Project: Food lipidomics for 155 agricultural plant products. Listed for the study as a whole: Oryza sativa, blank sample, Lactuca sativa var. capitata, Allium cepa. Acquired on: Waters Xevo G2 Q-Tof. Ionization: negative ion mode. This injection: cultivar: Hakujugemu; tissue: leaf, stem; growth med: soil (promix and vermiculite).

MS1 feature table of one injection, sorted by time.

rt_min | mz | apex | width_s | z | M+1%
10.94 | 694.4486 | 4.5e2 | 2 | - | -
10.94 | 732.4398 | 3.3e2 | 3 | - | -
10.95 | 672.4755 | 3.6e2 | 1 | - | -
10.95 | 221.8410 | 2.2e2 | 3 | - | -
10.95 | 178.8597 | 3.2e2 | 2 | - | -
10.95 | 937.5399 | 3.0e2 | 2 | - | -
10.95 | 756.4470 | 2.3e2 | 4 | - | -
10.95 | 199.8051 | 2.1e2 | 2 | - | -
10.95 | 670.4494 | 6.6e2 | 7 | - | -
10.95 | 146.9648 | 4.0e2 | 10 | - | -
10.96 | 696.4536 | 2.8e2 | 4 | - | -
10.96 | 755.4458 | 2.4e2 | 1 | - | -
10.96 | 754.4325 | 2.3e2 | 1 | - | -
10.97 | 938.5243 | 2.9e2 | 4 | - | -
10.97 | 106.0415 | 2.5e2 | 3 | - | -
10.98 | 187.9427 | 2.1e2 | 3 | - | -
10.98 | 159.9799 | 2.8e2 | 2 | - | -
10.98 | 120.0569 | 2.4e2 | 1 | - | -
10.98 | 199.8019 | 2.6e2 | 2 | - | -
10.99 | 187.9384 | 2.5e2 | 2 | - | -
11.00 | 243.9002 | 2.2e2 | 1 | - | -
11.00 | 693.4619 | 5.2e2 | 2 | - | -
11.01 | 734.4566 | 2.1e2 | 5 | - | -
11.01 | 696.4655 | 3.4e2 | 3 | - | -
11.01 | 697.4877 | 3.2e2 | 3 | - | -
11.01 | 694.4421 | 2.7e2 | 1 | - | -
11.02 | 671.4679 | 6.6e2 | 6 | - | -
11.02 | 320.7139 | 5.1e2 | 3 | - | -
11.02 | 951.5338 | 2.2e2 | 2 | - | -
11.02 | 199.8064 | 3.3e2 | 2 | - | -
11.02 | 123.0546 | 2.5e2 | 3 | - | -
11.02 | 243.9548 | 2.3e2 | 2 | - | -
11.02 | 156.9830 | 2.2e2 | 2 | - | -
11.03 | 299.2056 | 3.8e2 | 3 | - | -
11.03 | 148.0522 | 3.1e2 | 3 | - | -
11.03 | 134.0362 | 2.2e2 | 4 | - | -
11.03 | 938.5392 | 3.5e2 | 2 | - | -
11.03 | 136.0507 | 2.6e2 | 8 | - | -
11.04 | 137.0357 | 5.0e2 | 2 | - | -
11.04 | 322.7119 | 4.4e2 | 3 | - | -
11.04 | 732.4349 | 4.3e2 | 3 | - | -
11.04 | 672.4630 | 3.2e2 | 3 | - | -
11.04 | 121.0372 | 2.7e2 | 2 | - | -
11.04 | 692.4390 | 2.2e2 | 4 | - | -
11.04 | 737.4453 | 2.1e2 | 2 | - | -
11.04 | 697.4775 | 3.6e2 | 3 | - | -
11.04 | 219.8454 | 3.4e2 | 5 | - | -
11.04 | 139.0056 | 2.5e2 | 2 | - | -
11.05 | 670.4609 | 6.9e2 | 4 | - | -
11.05 | 756.4415 | 2.6e2 | 3 | - | -
11.06 | 187.9425 | 2.4e2 | 5 | - | -
11.07 | 197.8109 | 4.5e2 | 6 | - | -
11.07 | 672.4701 | 4.4e2 | 2 | - | -
11.08 | 320.7179 | 3.6e2 | 3 | - | -
11.08 | 199.8046 | 3.1e2 | 1 | - | -
11.09 | 937.5392 | 3.0e2 | 4 | - | -
11.09 | 243.9001 | 2.2e2 | 4 | - | -
11.11 | 107.0245 | 2.2e2 | 2 | - | -
11.11 | 219.8444 | 2.2e2 | 3 | - | -
11.12 | 695.4570 | 4.2e2 | 4 | - | -
11.12 | 144.8816 | 4.2e2 | 5 | - | -
11.12 | 159.9754 | 2.1e2 | 5 | - | -
11.13 | 732.4452 | 2.4e2 | 3 | - | -
11.13 | 120.0587 | 2.2e2 | 1 | - | -
11.13 | 696.4691 | 6.0e2 | 2 | - | -
11.13 | 670.4546 | 4.6e2 | 5 | - | -
11.14 | 195.8119 | 4.4e2 | 4 | - | -
11.14 | 142.8828 | 2.7e2 | 9 | - | -
11.14 | 199.8057 | 2.9e2 | 8 | - | -
11.15 | 123.0555 | 2.3e2 | 1 | - | -
11.15 | 322.7142 | 6.5e2 | 1 | - | -
11.15 | 696.4760 | 2.3e2 | 1 | - | -
11.16 | 124.0551 | 2.8e2 | 2 | - | -
11.16 | 142.8855 | 2.6e2 | 2 | - | -
11.17 | 673.4798 | 3.4e2 | 3 | - | -
11.17 | 222.7928 | 2.2e2 | 1 | - | -
11.18 | 937.5218 | 2.6e2 | 2 | - | -
11.18 | 157.9318 | 2.1e2 | 1 | - | -
11.18 | 754.4276 | 4.2e2 | 1 | - | -
11.18 | 221.8401 | 3.1e2 | 1 | - | -
11.18 | 219.8476 | 3.0e2 | 4 | - | -
11.18 | 106.0392 | 2.6e2 | 7 | - | -
11.18 | 951.5035 | 2.3e2 | 2 | - | -
11.18 | 696.4549 | 2.1e2 | 2 | - | -
11.19 | 197.8068 | 6.0e2 | 7 | - | -
11.19 | 672.4731 | 4.3e2 | 3 | - | -
11.19 | 124.0523 | 2.9e2 | 2 | - | -
11.19 | 692.4455 | 2.7e2 | 3 | - | -
11.19 | 240.8718 | 2.3e2 | 2 | - | -
11.20 | 299.1989 | 7.2e2 | 2 | - | -
11.20 | 695.4792 | 3.2e2 | 2 | - | -
11.20 | 144.8793 | 4.1e2 | 3 | - | -
11.20 | 137.0337 | 2.4e2 | 1 | - | -
11.21 | 320.7151 | 5.8e2 | 1 | - | -
11.21 | 344.1903 | 2.1e2 | 2 | - | -
11.22 | 670.4583 | 5.9e2 | 4 | - | -
11.22 | 136.0511 | 2.0e2 | 2 | - | -
11.22 | 127.0514 | 2.0e2 | 5 | - | -
11.24 | 146.9664 | 4.0e2 | 4 | - | -
11.24 | 756.4343 | 3.7e2 | 7 | - | -
11.24 | 299.2018 | 6.1e2 | 1 | - | -
11.25 | 162.8929 | 3.4e2 | 2 | - | -
11.25 | 699.4949 | 2.4e2 | 4 | - | -
11.25 | 693.4529 | 6.7e2 | 18 | - | -
11.25 | 754.4264 | 4.1e2 | 2 | - | -
11.25 | 219.8474 | 2.9e2 | 1 | - | -
11.25 | 138.0236 | 2.1e2 | 2 | - | -
11.25 | 107.0229 | 2.2e2 | 3 | - | -
11.26 | 698.4814 | 2.8e2 | 2 | - | -
11.26 | 320.7194 | 4.5e2 | 4 | - | -
11.26 | 754.4431 | 3.6e2 | 3 | - | -
11.26 | 694.4477 | 2.8e2 | 2 | - | -
11.27 | 937.5286 | 3.6e2 | 4 | - | -
11.27 | 732.4370 | 2.5e2 | 4 | - | -
11.27 | 299.2003 | 3.8e2 | 2 | - | -
11.28 | 127.0517 | 3.7e2 | 1 | - | -
11.28 | 691.4338 | 6.6e2 | 9 | 1 | 70
11.28 | 197.8076 | 5.1e2 | 4 | - | -
11.28 | 756.4529 | 2.7e2 | 5 | - | -
11.29 | 160.8914 | 3.2e2 | 1 | - | -
11.29 | 144.8855 | 2.8e2 | 3 | - | -
11.29 | 938.5429 | 2.0e2 | 4 | - | -
11.29 | 672.4655 | 3.5e2 | 2 | - | -
11.29 | 148.0506 | 2.5e2 | 2 | - | -
11.30 | 106.0394 | 2.8e2 | 1 | - | -
11.30 | 696.4734 | 2.3e2 | 2 | - | -
11.30 | 492.1151 | 2.3e2 | 2 | - | -
11.30 | 125.0338 | 3.7e2 | 2 | - | -
11.30 | 243.8983 | 2.7e2 | 3 | - | -
11.31 | 130.0404 | 2.4e2 | 3 | - | -
11.31 | 120.0577 | 2.2e2 | 2 | - | -
11.32 | 732.4549 | 3.9e2 | 2 | - | -
11.32 | 142.8815 | 2.9e2 | 6 | - | -
11.33 | 243.9505 | 2.9e2 | 2 | - | -
11.33 | 318.7210 | 2.0e2 | 2 | - | -
11.33 | 754.4312 | 4.5e2 | 3 | - | -
11.34 | 694.4482 | 2.7e2 | 2 | - | -
11.34 | 123.0540 | 2.2e2 | 5 | - | -
11.34 | 199.8080 | 2.4e2 | 2 | - | -
11.35 | 734.4481 | 2.6e2 | 2 | - | -
11.35 | 696.4754 | 2.2e2 | 2 | - | -
11.35 | 195.8104 | 5.9e2 | 6 | - | -
11.35 | 937.5454 | 4.7e2 | 3 | - | -
11.35 | 187.9420 | 3.2e2 | 3 | - | -
11.35 | 757.4522 | 2.0e2 | 2 | - | -
11.36 | 124.0525 | 2.0e2 | 1 | - | -
11.36 | 162.8888 | 2.9e2 | 2 | - | -
11.37 | 197.8070 | 5.6e2 | 3 | - | -
11.37 | 322.7187 | 3.4e2 | 2 | - | -
11.37 | 696.4628 | 2.7e2 | 4 | - | -
11.38 | 672.4676 | 3.8e2 | 2 | - | -
11.38 | 756.4430 | 2.0e2 | 2 | - | -
11.39 | 187.9388 | 3.8e2 | 1 | - | -
11.39 | 199.8041 | 2.9e2 | 3 | - | -
11.39 | 160.8414 | 2.5e2 | 2 | - | -
11.39 | 146.9659 | 3.6e2 | 5 | - | -
11.39 | 159.9760 | 2.6e2 | 3 | - | -
11.40 | 697.4880 | 2.7e2 | 1 | - | -
11.40 | 299.2013 | 5.3e2 | 6 | - | -
11.40 | 734.4704 | 2.7e2 | 2 | - | -
11.41 | 692.4386 | 2.3e2 | 8 | - | -
11.41 | 789.4015 | 2.1e2 | 4 | - | -
11.41 | 106.0417 | 3.5e2 | 2 | - | -
11.41 | 142.8836 | 3.5e2 | 2 | - | -
11.41 | 322.7182 | 3.4e2 | 2 | - | -
11.43 | 124.0519 | 3.1e2 | 1 | - | -
11.43 | 134.0320 | 2.0e2 | 2 | - | -
11.44 | 694.4584 | 3.1e2 | 6 | - | -
11.44 | 319.2288 | 2.2e2 | 2 | - | -
11.45 | 139.0107 | 4.1e2 | 1 | - | -
11.45 | 695.4609 | 6.7e2 | 6 | - | -
11.45 | 693.4416 | 6.2e2 | 6 | - | -
11.47 | 670.4573 | 6.4e2 | 4 | - | -
11.47 | 146.9658 | 3.5e2 | 3 | - | -
11.47 | 136.0535 | 3.2e2 | 2 | - | -
11.47 | 138.0201 | 2.2e2 | 3 | - | -
11.48 | 672.4671 | 6.1e2 | 3 | - | -
11.48 | 199.8029 | 3.2e2 | 3 | - | -
11.48 | 159.9748 | 2.2e2 | 3 | - | -
11.49 | 299.2015 | 5.6e2 | 1 | - | -
11.49 | 219.8440 | 4.7e2 | 5 | - | -
11.49 | 756.4288 | 4.3e2 | 1 | - | -
11.49 | 732.4301 | 2.4e2 | 3 | - | -
11.50 | 182.8389 | 2.7e2 | 2 | - | -
11.51 | 134.8945 | 3.8e2 | 2 | - | -
11.51 | 952.5159 | 2.2e2 | 3 | - | -
11.51 | 697.4819 | 3.4e2 | 4 | - | -
11.52 | 732.4566 | 2.6e2 | 2 | - | -
11.52 | 146.9625 | 3.2e2 | 5 | - | -
11.53 | 221.8448 | 2.6e2 | 4 | - | -
11.54 | 693.4507 | 6.0e2 | 3 | - | -
11.54 | 195.8114 | 4.4e2 | 4 | - | -
11.54 | 139.0083 | 2.5e2 | 1 | - | -
11.54 | 106.0370 | 2.4e2 | 2 | - | -
11.54 | 180.8372 | 6.2e2 | 3 | - | -
11.55 | 937.5331 | 6.9e2 | 1 | - | -
11.55 | 670.4545 | 5.0e2 | 8 | - | -
11.55 | 754.4380 | 3.1e2 | 3 | - | -
11.55 | 243.9005 | 2.4e2 | 3 | - | -
11.56 | 320.7186 | 6.2e2 | 1 | - | -
